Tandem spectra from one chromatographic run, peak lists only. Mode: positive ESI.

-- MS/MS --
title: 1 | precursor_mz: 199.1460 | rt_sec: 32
Peak m/z;Int.
99.0336;6
100.0760;100
101.0802;18
117.9382;5
122.0620;7
131.9748;7
140.0742;9
151.9662;12
175.9884;6
184.9353;6

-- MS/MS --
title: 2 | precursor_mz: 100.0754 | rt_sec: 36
Peak m/z;Int.
99.5131;12
100.0743;100
100.1146;16

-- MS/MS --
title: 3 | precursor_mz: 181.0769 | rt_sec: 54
Peak m/z;Int.
98.9724;5
124.0517;44
125.0550;7
142.0580;9
145.0088;4
149.0483;8
153.0058;5
157.9728;12
159.9689;12
181.0739;100

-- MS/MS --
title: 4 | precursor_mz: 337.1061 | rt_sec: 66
Peak m/z;Int.
147.1184;6
148.0415;7
154.1245;8
177.0827;10
207.0318;11
222.9369;7
238.1576;7
276.8991;7
332.9706;6
337.1075;100

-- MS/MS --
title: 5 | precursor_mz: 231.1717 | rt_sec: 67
Peak m/z;Int.
86.0971;14
107.0893;9
109.0664;14
164.1092;9
171.0680;9
185.1657;18
212.9752;12
214.0839;13
224.9959;10
231.1724;100

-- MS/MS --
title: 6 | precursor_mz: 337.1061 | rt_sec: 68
Peak m/z;Int.
149.1093;12
154.0635;9
232.9234;9
245.8377;10
265.1261;9
269.1027;13
271.1250;13
305.1405;15
335.1858;9
337.1064;100

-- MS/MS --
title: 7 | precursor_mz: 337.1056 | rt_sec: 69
Peak m/z;Int.
146.0560;6
199.1570;11
209.0444;7
212.9945;6
221.0545;7
225.0587;6
230.0860;6
245.2280;7
335.1541;7
337.1025;100

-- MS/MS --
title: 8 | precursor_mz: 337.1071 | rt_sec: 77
Peak m/z;Int.
84.0770;11
87.0447;14
126.0438;8
174.9848;9
239.0233;6
274.2012;6
279.1340;7
308.8997;6
318.0775;6
337.1035;100

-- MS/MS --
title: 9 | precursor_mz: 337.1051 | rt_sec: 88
Peak m/z;Int.
98.9789;6
162.9940;6
266.9612;6
272.0715;7
277.0223;6
308.0749;8
312.9425;9
331.2190;6
334.1074;6
337.1078;100

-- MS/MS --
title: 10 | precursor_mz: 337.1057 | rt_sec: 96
Peak m/z;Int.
149.0348;5
178.0753;5
183.0880;5
199.0923;7
213.7933;5
264.9650;7
275.1986;4
279.7696;6
292.8898;6
337.1071;100

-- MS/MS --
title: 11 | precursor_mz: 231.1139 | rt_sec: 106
Peak m/z;Int.
130.0634;25
143.0771;15
146.0598;9
149.9549;10
154.0704;10
158.0983;54
171.0847;9
188.0713;46
214.0883;100
231.1166;60

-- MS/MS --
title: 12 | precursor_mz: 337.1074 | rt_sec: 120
Peak m/z;Int.
79.0570;12
228.1420;9
234.9689;9
240.9913;6
258.9735;6
276.8242;7
286.9020;7
311.9282;9
317.0144;8
337.1072;100

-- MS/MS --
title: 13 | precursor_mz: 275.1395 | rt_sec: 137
Peak m/z;Int.
80.9483;8
133.0940;9
168.9750;7
181.0883;7
217.1366;8
228.1194;9
251.1606;7
258.1061;9
271.1837;9
275.1397;100

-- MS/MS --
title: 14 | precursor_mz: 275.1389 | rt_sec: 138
Peak m/z;Int.
130.0833;17
159.0723;7
169.1124;9
192.0825;11
199.1026;8
214.0465;9
235.0161;9
252.9626;6
260.1436;10
275.1409;100

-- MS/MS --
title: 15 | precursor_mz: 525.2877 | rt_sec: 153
Peak m/z;Int.
86.1009;11
161.0774;8
181.0676;7
216.0900;7
219.1552;6
233.0609;8
311.1045;9
386.1378;7
507.3741;7
525.2892;100

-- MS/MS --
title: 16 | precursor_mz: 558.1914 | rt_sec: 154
Peak m/z;Int.
138.0954;15
163.0862;14
228.1022;10
385.0764;14
403.0509;15
403.0997;100
404.0834;17
421.1081;20
524.1448;13
556.2735;16

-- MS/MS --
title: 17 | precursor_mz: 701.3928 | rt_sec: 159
Peak m/z;Int.
124.0831;4
178.1351;4
182.0828;4
307.1346;4
317.8258;5
322.1069;4
327.1231;5
412.2446;4
422.0813;4
701.3939;100

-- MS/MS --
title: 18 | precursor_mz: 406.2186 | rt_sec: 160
Peak m/z;Int.
89.0574;6
166.0917;11
175.0980;3
177.1111;7
180.1043;4
210.1233;3
268.1118;4
285.1579;3
403.7146;5
406.2180;100

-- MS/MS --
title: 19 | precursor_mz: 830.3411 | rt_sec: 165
Peak m/z;Int.
120.0826;5
124.0756;10
180.1019;76
181.1050;9
303.1710;100
304.1765;21
403.0921;5
528.1811;19
529.1838;5
830.3404;12

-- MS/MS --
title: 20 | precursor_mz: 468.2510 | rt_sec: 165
Peak m/z;Int.
210.1173;15
211.1218;28
212.1272;16
225.1395;31
269.1309;43
283.1461;18
285.1622;39
344.1728;100
345.1713;15
468.2440;60

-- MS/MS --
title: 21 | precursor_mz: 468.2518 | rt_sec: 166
Peak m/z;Int.
197.1086;15
211.1233;34
225.1396;20
269.1284;16
271.1458;15
285.1594;54
343.1653;25
344.1761;100
345.1779;23
468.2481;84

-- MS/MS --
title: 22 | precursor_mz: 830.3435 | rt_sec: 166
Peak m/z;Int.
120.0814;8
121.0870;11
124.0741;11
180.1022;100
181.1081;24
301.1523;7
303.1698;67
304.1724;18
403.0974;20
528.1949;8

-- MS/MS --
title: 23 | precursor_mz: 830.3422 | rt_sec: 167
Peak m/z;Int.
124.0749;10
180.0781;4
180.1029;100
181.1057;11
301.1562;10
303.1715;39
304.1732;8
403.0966;7
528.1841;11
529.1862;5

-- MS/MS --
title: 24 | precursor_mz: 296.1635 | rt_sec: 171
Peak m/z;Int.
110.0609;47
124.0759;100
125.0826;62
164.0732;32
195.0919;50
209.1058;39
210.1175;42
211.1234;53
223.1222;57
269.1292;35

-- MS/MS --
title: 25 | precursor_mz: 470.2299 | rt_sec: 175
Peak m/z;Int.
138.0571;3
162.0881;3
213.1073;2
266.1144;3
281.1326;2
299.1405;3
345.1455;100
346.1478;20
410.6767;2
470.2263;15

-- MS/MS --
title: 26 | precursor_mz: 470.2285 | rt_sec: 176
Peak m/z;Int.
123.0415;6
138.0550;5
180.0999;4
212.1007;4
257.0847;5
345.1463;100
346.1487;28
378.1517;5
468.2505;6
470.2306;12

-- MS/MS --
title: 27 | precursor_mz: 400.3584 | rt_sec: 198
Peak m/z;Int.
85.0672;4
171.1041;4
213.1303;4
219.1634;4
228.0909;4
238.0135;4
266.1499;4
294.1547;5
297.0880;4
400.3580;100

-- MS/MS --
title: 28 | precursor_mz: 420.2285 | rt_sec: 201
Peak m/z;Int.
130.0668;11
166.0879;30
180.1004;8
219.0949;4
222.1150;4
291.1730;33
292.1698;5
295.1463;100
296.1475;23
303.1692;12

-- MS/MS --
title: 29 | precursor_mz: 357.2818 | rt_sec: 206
Peak m/z;Int.
105.0711;8
109.1030;10
135.1194;11
147.1169;10
163.1490;8
201.1678;14
243.2154;9
247.1717;8
355.2755;8
357.2795;100

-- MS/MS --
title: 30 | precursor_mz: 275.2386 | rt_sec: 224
Peak m/z;Int.
105.0304;11
161.1310;15
180.0609;13
212.9946;12
253.8516;14
254.1402;11
256.1182;14
257.2262;100
258.2374;41
275.2397;56
